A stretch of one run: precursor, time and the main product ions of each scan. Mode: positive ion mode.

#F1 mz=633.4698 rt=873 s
(80.9825,3%) | (326.2310,4%) | (346.3063,4%) | (351.2082,3%) | (353.2289,5%) | (411.9953,4%) | (420.9362,4%) | (633.4696,100%)

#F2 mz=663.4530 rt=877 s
(57.0707,98%) | (91.0551,4%) | (147.1171,5%) | (251.0475,9%) | (327.0782,82%) | (327.1158,5%) | (383.1411,30%) | (439.2034,72%)
(470.1529,3%) | (495.2659,89%) | (551.3325,6%) | (596.7471,3%) | (607.3907,10%) | (663.4534,100%)

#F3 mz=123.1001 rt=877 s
(82.0657,1%) | (83.0610,2%) | (123.1001,100%)

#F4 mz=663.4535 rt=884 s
(57.0708,86%) | (91.0549,6%) | (142.9394,3%) | (147.1178,7%) | (234.2120,3%) | (249.0898,3%) | (251.0475,7%) | (327.0781,75%)
(336.2077,3%) | (383.1412,26%) | (439.2037,61%) | (495.2660,72%) | (543.3898,4%) | (551.3242,5%) | (607.3908,9%) | (663.4537,100%)

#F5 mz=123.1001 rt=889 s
(82.0534,1%) | (83.0609,2%) | (123.1001,100%)

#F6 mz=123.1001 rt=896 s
(82.0533,1%) | (82.0659,1%) | (83.0612,2%) | (123.1003,100%)

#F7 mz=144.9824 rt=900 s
(62.9298,68%) | (103.9558,14%) | (121.9664,100%) | (144.9821,26%)

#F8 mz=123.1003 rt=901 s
(81.0707,1%) | (82.0531,1%) | (82.0659,1%) | (82.0739,1%) | (83.0612,2%) | (108.0769,1%) | (123.1004,100%)

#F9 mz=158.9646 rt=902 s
(58.0662,4%) | (72.0452,7%) | (80.0912,3%) | (90.9775,100%) | (98.0981,3%) | (101.9082,4%)

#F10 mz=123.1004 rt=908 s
(82.0535,2%) | (82.0659,1%) | (83.0614,2%) | (123.1006,100%)

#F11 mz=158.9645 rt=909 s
(58.0662,4%) | (72.0453,5%) | (72.0818,4%) | (90.9775,100%)

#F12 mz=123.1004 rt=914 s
(82.0534,1%) | (82.0658,1%) | (83.0614,2%) | (123.1006,100%)

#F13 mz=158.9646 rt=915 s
(58.0661,3%) | (72.0455,4%) | (72.0817,3%) | (90.9775,100%)

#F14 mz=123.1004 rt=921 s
(80.0583,1%) | (82.0534,1%) | (83.0612,1%) | (123.1003,100%)

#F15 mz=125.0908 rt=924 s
(52.7687,3%) | (78.2095,4%) | (81.7393,4%) | (84.0648,5%) | (125.0913,100%)

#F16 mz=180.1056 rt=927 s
(57.9357,4%) | (58.0664,1%) | (60.0818,34%) | (78.9855,2%) | (96.9959,37%) | (116.9727,6%) | (120.0117,7%) | (139.9884,5%)
(180.1055,100%)

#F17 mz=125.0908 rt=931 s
(69.0456,5%) | (125.0910,100%)

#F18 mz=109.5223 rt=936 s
(50.5524,54%) | (56.5237,60%) | (69.4005,100%) | (92.0870,71%)

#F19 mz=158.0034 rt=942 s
(55.9354,18%) | (72.9380,4%) | (74.9385,3%) | (76.9339,6%) | (78.9979,13%) | (97.0084,68%) | (106.9927,51%) | (115.9648,3%)
(117.9605,7%) | (120.0244,9%) | (125.0031,100%) | (128.9509,7%) | (130.0088,11%) | (148.0191,16%) | (158.0036,3%)

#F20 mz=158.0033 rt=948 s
(55.9354,29%) | (72.9381,5%) | (76.9337,3%) | (78.9979,16%) | (97.0084,62%) | (106.9927,48%) | (117.9603,4%) | (120.0246,6%)
(125.0031,100%) | (128.9512,8%) | (130.0086,11%) | (135.9459,4%) | (146.9616,4%) | (148.0189,10%)

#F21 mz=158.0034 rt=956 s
(55.9354,46%) | (72.9381,8%) | (78.9980,16%) | (88.9694,3%) | (90.9484,4%) | (97.0084,59%) | (106.9927,46%) | (107.9511,3%)
(117.9603,3%) | (125.0031,100%) | (125.9618,3%) | (128.9513,14%) | (130.0083,6%) | (135.9457,6%) | (146.9620,7%) | (148.0188,10%)
(153.9563,5%) | (158.0034,3%)

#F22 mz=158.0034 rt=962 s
(55.9354,54%) | (72.9380,10%) | (78.9980,18%) | (88.9695,3%) | (90.9485,5%) | (97.0084,67%) | (106.9927,48%) | (107.9511,4%)
(117.9601,3%) | (120.0241,3%) | (125.0031,100%) | (125.9614,4%) | (128.9513,13%) | (130.0084,5%) | (135.9455,8%) | (146.9618,10%)
(148.0187,8%) | (153.9565,6%)

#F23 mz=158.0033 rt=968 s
(55.9354,59%) | (72.9380,10%) | (76.9339,3%) | (78.9979,17%) | (88.9691,6%) | (90.9485,6%) | (97.0084,61%) | (106.9927,44%)
(117.9602,4%) | (125.0031,100%) | (125.9616,4%) | (128.9513,15%) | (135.9457,9%) | (146.9619,11%) | (148.0187,4%) | (153.9566,6%)

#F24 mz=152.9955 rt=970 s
(55.0551,3%) | (70.9427,100%) | (88.9533,19%) | (106.9634,3%) | (111.9690,79%) | (129.9795,30%)

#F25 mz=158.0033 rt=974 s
(55.9354,54%) | (72.9380,9%) | (76.9338,3%) | (78.9980,15%) | (88.9692,5%) | (90.9485,5%) | (97.0084,63%) | (106.9927,45%)
(107.9511,4%) | (111.9690,4%) | (117.9601,4%) | (125.0031,100%) | (125.9614,5%) | (128.9512,18%) | (135.9457,9%) | (146.9619,13%)
(148.0186,3%) | (153.9565,7%)

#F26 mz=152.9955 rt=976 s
(70.9428,100%) | (83.0500,4%) | (88.9532,27%) | (93.0706,3%) | (95.0499,3%) | (111.9691,86%) | (129.9794,34%)

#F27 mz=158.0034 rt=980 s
(55.9354,53%) | (70.9427,5%) | (72.9380,9%) | (78.9979,15%) | (88.9692,5%) | (90.9486,6%) | (97.0084,66%) | (106.9927,46%)
(107.9512,4%) | (111.9689,9%) | (117.9601,3%) | (125.0031,100%) | (125.9615,3%) | (128.9513,17%) | (129.9795,4%) | (135.9457,8%)
(146.9618,10%) | (153.9562,4%)

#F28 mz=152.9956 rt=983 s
(55.0552,3%) | (69.0070,4%) | (70.9428,100%) | (79.0551,4%) | (88.9532,27%) | (93.0710,4%) | (111.9690,80%) | (129.9794,37%)

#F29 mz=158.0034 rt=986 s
(53.0396,4%) | (54.9478,4%) | (55.9354,57%) | (70.9428,6%) | (72.9381,9%) | (78.9980,16%) | (88.9694,5%) | (90.9486,7%)
(97.0084,64%) | (106.9927,46%) | (107.9512,4%) | (111.9691,10%) | (117.9601,4%) | (125.0032,100%) | (128.9514,16%) | (135.9461,7%)
(146.9617,11%) | (153.9563,7%)

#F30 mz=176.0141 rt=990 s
(55.9354,40%) | (72.9381,7%) | (78.9979,8%) | (88.9693,7%) | (90.9486,5%) | (97.0084,46%) | (102.0559,5%) | (106.9927,45%)
(107.9514,3%) | (125.0031,100%) | (128.9514,24%) | (135.9459,13%) | (146.9618,18%) | (148.0191,4%) | (153.9567,8%) | (158.0034,26%)
(158.9623,4%) | (176.0142,12%)

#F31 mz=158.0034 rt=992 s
(53.0396,4%) | (54.9479,5%) | (55.9354,46%) | (70.9427,6%) | (72.9381,7%) | (78.9980,15%) | (88.9532,3%) | (88.9692,3%)
(90.9486,6%) | (97.0084,65%) | (106.9927,46%) | (111.9689,12%) | (125.0031,100%) | (128.9512,13%) | (129.9792,5%) | (135.9459,7%)
(146.9618,8%) | (153.9566,5%)

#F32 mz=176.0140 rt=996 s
(55.9354,37%) | (72.9379,6%) | (78.9979,10%) | (88.9693,6%) | (90.9485,6%) | (97.0084,46%) | (106.9927,49%) | (107.9512,6%)
(125.0030,100%) | (125.9618,5%) | (128.9513,27%) | (135.9459,12%) | (146.9617,19%) | (148.0193,5%) | (153.9562,7%) | (158.0033,27%)
(158.9616,6%) | (176.0142,14%)

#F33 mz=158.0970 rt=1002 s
(55.9354,60%) | (70.9428,8%) | (72.9381,9%) | (78.9979,15%) | (88.9692,6%) | (90.9486,7%) | (97.0084,67%) | (106.9927,48%)
(107.9511,5%) | (111.9690,12%) | (125.0031,100%) | (125.9614,5%) | (128.9513,17%) | (129.9794,7%) | (135.9461,7%) | (146.9619,12%)
(153.9565,6%) | (158.0969,50%)

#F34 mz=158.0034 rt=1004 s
(53.0395,4%) | (54.9478,4%) | (55.9354,42%) | (70.9427,7%) | (72.9380,6%) | (78.9979,13%) | (90.9483,5%) | (95.0499,4%)
(97.0084,63%) | (106.9926,46%) | (111.9690,14%) | (125.0030,100%) | (125.9616,3%) | (128.9512,13%) | (129.9796,5%) | (135.9457,7%)
(146.9617,8%) | (153.9565,4%)

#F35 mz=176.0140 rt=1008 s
(55.9354,37%) | (72.9380,7%) | (78.9978,11%) | (88.9691,6%) | (90.9484,4%) | (97.0084,51%) | (102.0556,4%) | (106.9926,51%)
(107.9511,4%) | (125.0031,100%) | (125.9617,5%) | (128.9513,23%) | (135.9456,10%) | (146.9618,14%) | (153.9565,8%) | (158.0034,29%)
(158.9615,4%) | (176.0144,14%)

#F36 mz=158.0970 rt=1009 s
(53.0396,5%) | (54.9479,5%) | (55.9354,49%) | (70.9427,7%) | (72.9380,8%) | (78.9979,11%) | (90.9484,6%) | (97.0084,59%)
(106.9926,45%) | (111.9690,14%) | (125.0031,100%) | (125.9613,5%) | (128.9513,16%) | (129.9794,6%) | (135.9457,11%) | (146.9618,12%)
(153.9562,6%) | (158.0969,46%)

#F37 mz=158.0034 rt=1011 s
(53.0396,7%) | (54.9478,3%) | (55.9354,39%) | (70.9427,9%) | (72.9382,5%) | (78.9979,14%) | (90.9485,3%) | (95.0499,3%)
(97.0084,60%) | (106.9926,46%) | (111.9690,12%) | (125.0031,100%) | (128.9514,10%) | (129.9794,6%) | (135.9460,7%) | (146.9617,8%)
(153.9567,4%)

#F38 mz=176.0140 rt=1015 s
(55.9354,36%) | (72.9381,7%) | (78.9979,10%) | (88.9694,4%) | (90.9487,4%) | (97.0084,47%) | (102.0557,4%) | (106.9927,47%)
(107.9510,4%) | (125.0031,100%) | (125.9616,4%) | (128.9514,18%) | (135.9456,9%) | (146.9617,14%) | (153.9561,7%) | (158.0033,24%)
(158.9618,3%) | (176.0138,15%)

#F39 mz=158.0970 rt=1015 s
(55.9354,51%) | (70.9428,8%) | (72.9380,8%) | (78.9979,12%) | (88.9531,5%) | (90.9486,7%) | (95.0501,5%) | (97.0084,59%)
(106.9927,44%) | (111.9690,15%) | (125.0031,100%) | (125.9613,5%) | (128.9512,16%) | (129.9796,6%) | (135.9457,10%) | (146.9616,12%)
(153.9561,5%) | (158.0969,51%)

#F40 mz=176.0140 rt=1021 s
(55.9352,35%) | (72.9379,6%) | (78.9977,10%) | (88.9692,6%) | (90.9483,4%) | (97.0082,47%) | (102.0555,4%) | (106.9924,48%)
(107.9509,4%) | (125.0028,100%) | (125.9614,4%) | (128.9509,23%) | (135.9456,10%) | (146.9616,14%) | (153.9565,7%) | (158.0030,28%)
(158.9617,5%) | (176.0136,14%)

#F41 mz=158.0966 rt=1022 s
(53.0395,5%) | (54.9477,5%) | (55.9353,52%) | (70.9426,9%) | (72.9379,7%) | (78.9978,14%) | (88.9529,6%) | (90.9483,5%)
(97.0082,62%) | (106.9924,44%) | (111.9688,15%) | (125.0028,100%) | (128.9509,13%) | (129.9790,7%) | (135.9456,8%) | (146.9615,11%)
(153.9562,5%) | (158.0965,49%)

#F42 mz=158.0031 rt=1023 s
(53.0395,5%) | (54.9478,5%) | (55.9353,34%) | (70.9426,10%) | (72.9379,5%) | (78.9977,15%) | (88.9529,4%) | (95.0496,5%)
(97.0081,62%) | (106.9924,46%) | (111.9687,15%) | (125.0028,100%) | (125.9611,4%) | (128.9510,11%) | (129.9792,7%) | (135.9457,6%)
(146.9615,8%) | (153.9557,3%)

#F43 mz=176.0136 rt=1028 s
(55.9352,30%) | (72.9379,5%) | (78.9977,10%) | (88.9690,6%) | (90.9483,7%) | (97.0082,43%) | (102.0556,4%) | (106.9924,48%)
(107.9509,4%) | (125.0028,100%) | (125.9615,4%) | (128.9509,24%) | (135.9455,12%) | (146.9615,16%) | (148.0189,3%) | (153.9558,7%)
(158.0029,23%) | (176.0135,14%)

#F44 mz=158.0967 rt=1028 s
(53.0394,6%) | (54.9478,6%) | (55.9353,54%) | (70.9426,10%) | (72.9379,9%) | (78.9977,14%) | (88.9529,5%) | (97.0082,65%)
(106.9924,46%) | (111.9687,16%) | (125.0028,100%) | (125.9609,5%) | (128.9511,14%) | (129.9791,7%) | (135.9456,7%) | (146.9613,11%)
(153.9559,5%) | (158.0966,50%)

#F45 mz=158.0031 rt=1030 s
(53.0395,7%) | (54.9477,6%) | (55.9353,35%) | (70.9425,11%) | (72.9378,6%) | (78.9978,14%) | (88.9530,4%) | (90.9483,4%)
(95.0498,4%) | (97.0082,63%) | (106.9924,48%) | (111.9688,17%) | (125.0028,100%) | (128.9510,10%) | (129.9791,9%) | (135.9454,6%)
(146.9613,7%)

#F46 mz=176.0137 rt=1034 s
(55.9353,33%) | (72.9381,5%) | (78.9977,9%) | (88.9691,5%) | (90.9484,4%) | (97.0082,44%) | (106.9924,45%) | (125.0028,100%)
(125.9613,3%) | (128.9510,21%) | (135.9458,10%) | (146.9613,15%) | (148.0189,4%) | (153.9559,7%) | (158.0031,24%) | (176.0138,11%)

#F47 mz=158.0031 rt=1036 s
(53.0396,6%) | (54.9478,6%) | (55.9353,33%) | (70.9425,11%) | (72.9381,5%) | (78.9977,12%) | (88.9531,5%) | (90.9484,5%)
(95.0497,5%) | (97.0082,57%) | (106.9925,43%) | (111.9688,20%) | (125.0029,100%) | (125.9613,5%) | (128.9509,9%) | (129.9790,8%)
(135.9456,6%) | (146.9616,7%)

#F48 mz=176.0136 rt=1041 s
(55.9353,34%) | (70.9588,3%) | (72.9378,6%) | (78.9978,10%) | (88.9690,6%) | (90.9483,5%) | (97.0082,40%) | (106.9924,45%)
(107.9510,3%) | (125.0028,100%) | (125.9613,5%) | (128.9511,23%) | (135.9457,10%) | (146.9613,18%) | (153.9565,6%) | (158.0029,26%)
(158.9620,4%) | (176.0134,13%)

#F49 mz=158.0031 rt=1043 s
(53.0395,7%) | (54.9478,4%) | (55.9353,35%) | (70.9426,14%) | (72.9379,7%) | (78.9977,13%) | (88.9529,4%) | (88.9690,3%)
(95.0498,4%) | (97.0081,63%) | (106.9924,46%) | (111.9688,21%) | (125.0027,100%) | (128.9508,9%) | (129.9790,8%) | (135.9455,5%)
(146.9612,9%) | (153.9559,4%)

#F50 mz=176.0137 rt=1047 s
(55.9353,30%) | (72.9379,4%) | (78.9977,11%) | (88.9692,6%) | (97.0082,48%) | (102.0556,4%) | (106.9924,47%) | (107.9510,5%)
(125.0028,100%) | (125.9614,3%) | (128.9510,23%) | (135.9455,11%) | (146.9615,15%) | (148.0186,4%) | (153.9563,6%) | (158.0030,25%)
(158.9615,3%) | (176.0136,12%)

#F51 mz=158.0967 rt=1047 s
(53.0395,7%) | (54.9478,7%) | (55.9353,44%) | (70.9426,11%) | (72.9379,8%) | (78.9977,13%) | (88.9529,5%) | (95.0498,4%)
(97.0082,63%) | (106.9924,44%) | (111.9688,20%) | (125.0028,100%) | (128.9511,13%) | (129.9791,9%) | (135.9457,7%) | (146.9615,10%)
(153.9561,5%) | (158.0966,47%)

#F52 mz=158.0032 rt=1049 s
(53.0395,7%) | (54.9478,8%) | (55.9353,33%) | (70.9426,11%) | (72.9378,5%) | (78.9977,12%) | (88.9527,6%) | (95.0496,5%)
(97.0082,62%) | (106.9924,44%) | (111.9688,18%) | (125.0028,100%) | (128.9509,8%) | (129.9791,8%) | (135.9456,4%) | (146.9614,6%)
(153.9557,4%)

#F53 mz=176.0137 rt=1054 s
(55.9353,28%) | (72.9379,4%) | (78.9978,10%) | (88.9693,5%) | (90.9483,3%) | (97.0082,42%) | (106.9924,44%) | (125.0028,100%)
(125.9615,4%) | (128.9510,18%) | (135.9455,10%) | (146.9614,15%) | (153.9561,5%) | (158.0033,24%) | (176.0140,11%)

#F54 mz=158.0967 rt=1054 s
(53.0396,7%) | (54.9477,6%) | (55.9353,46%) | (70.9426,13%) | (72.9379,8%) | (78.9978,14%) | (88.9531,6%) | (90.9484,6%)
(97.0082,63%) | (106.9924,46%) | (111.9688,20%) | (125.0028,100%) | (128.9510,12%) | (129.9793,7%) | (135.9455,7%) | (146.9616,10%)
(153.9561,5%) | (158.0966,49%)

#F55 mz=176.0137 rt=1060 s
(55.9353,27%) | (72.9380,4%) | (78.9978,10%) | (88.9689,4%) | (90.9483,5%) | (97.0082,47%) | (106.9924,49%) | (125.0028,100%)
(125.9614,6%) | (128.9510,19%) | (135.9458,9%) | (146.9615,15%) | (153.9563,7%) | (158.0030,23%) | (176.0135,12%)

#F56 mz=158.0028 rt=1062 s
(53.0394,7%) | (54.9477,6%) | (55.9352,31%) | (70.9424,14%) | (72.9378,4%) | (78.9976,15%) | (88.9527,7%) | (90.9481,4%)
(95.0493,6%) | (97.0080,57%) | (106.9922,46%) | (111.9686,18%) | (125.0025,100%) | (128.9508,8%) | (129.9790,7%) | (135.9452,5%)
(146.9612,5%) | (153.9561,4%)

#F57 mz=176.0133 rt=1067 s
(55.9352,27%) | (72.9380,4%) | (78.9978,10%) | (88.9691,6%) | (97.0081,43%) | (102.0557,3%) | (106.9923,45%) | (107.9509,4%)
(125.0027,100%) | (125.9613,3%) | (128.9509,20%) | (135.9452,8%) | (146.9613,12%) | (153.9563,6%) | (158.0029,26%) | (158.9614,4%)
(176.0132,14%)

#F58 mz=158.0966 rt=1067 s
(53.0394,8%) | (54.9477,6%) | (55.9352,41%) | (70.9425,14%) | (72.9378,7%) | (78.9977,14%) | (88.9530,7%) | (95.0496,7%)
(97.0081,61%) | (106.9923,43%) | (111.9687,21%) | (125.0027,100%) | (128.9508,11%) | (129.9789,6%) | (135.9454,7%) | (146.9611,10%)
(153.9556,4%) | (158.0964,53%)

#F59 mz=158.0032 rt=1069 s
(53.0395,9%) | (54.9479,6%) | (55.9353,31%) | (70.9426,11%) | (72.9379,5%) | (78.9978,12%) | (88.9530,6%) | (95.0497,5%)
(97.0082,59%) | (106.9924,49%) | (111.9688,19%) | (125.0029,100%) | (128.9509,8%) | (129.9791,7%) | (135.9455,3%) | (146.9619,6%)

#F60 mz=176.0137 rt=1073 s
(55.9353,33%) | (72.9378,4%) | (78.9977,10%) | (88.9688,7%) | (90.9482,4%) | (97.0081,48%) | (102.0553,3%) | (106.9924,44%)
(125.0028,100%) | (125.9613,5%) | (128.9511,22%) | (135.9452,10%) | (146.9614,19%) | (148.0181,3%) | (153.9557,7%) | (158.0029,25%)
(158.9617,4%) | (176.0129,12%)

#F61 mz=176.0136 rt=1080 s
(55.9352,26%) | (72.9376,4%) | (78.9977,11%) | (88.9691,4%) | (90.9481,5%) | (97.0081,45%) | (102.0553,3%) | (106.9924,45%)
(107.9509,4%) | (125.0027,100%) | (125.9614,4%) | (128.9510,17%) | (135.9455,9%) | (146.9616,12%) | (153.9557,5%) | (158.0028,25%)
(176.0134,11%)

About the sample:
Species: Mus musculus domesticus
Mass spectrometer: Q Exactive
Study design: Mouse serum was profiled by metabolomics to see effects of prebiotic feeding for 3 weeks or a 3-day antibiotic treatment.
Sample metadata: material: serum
Dataset: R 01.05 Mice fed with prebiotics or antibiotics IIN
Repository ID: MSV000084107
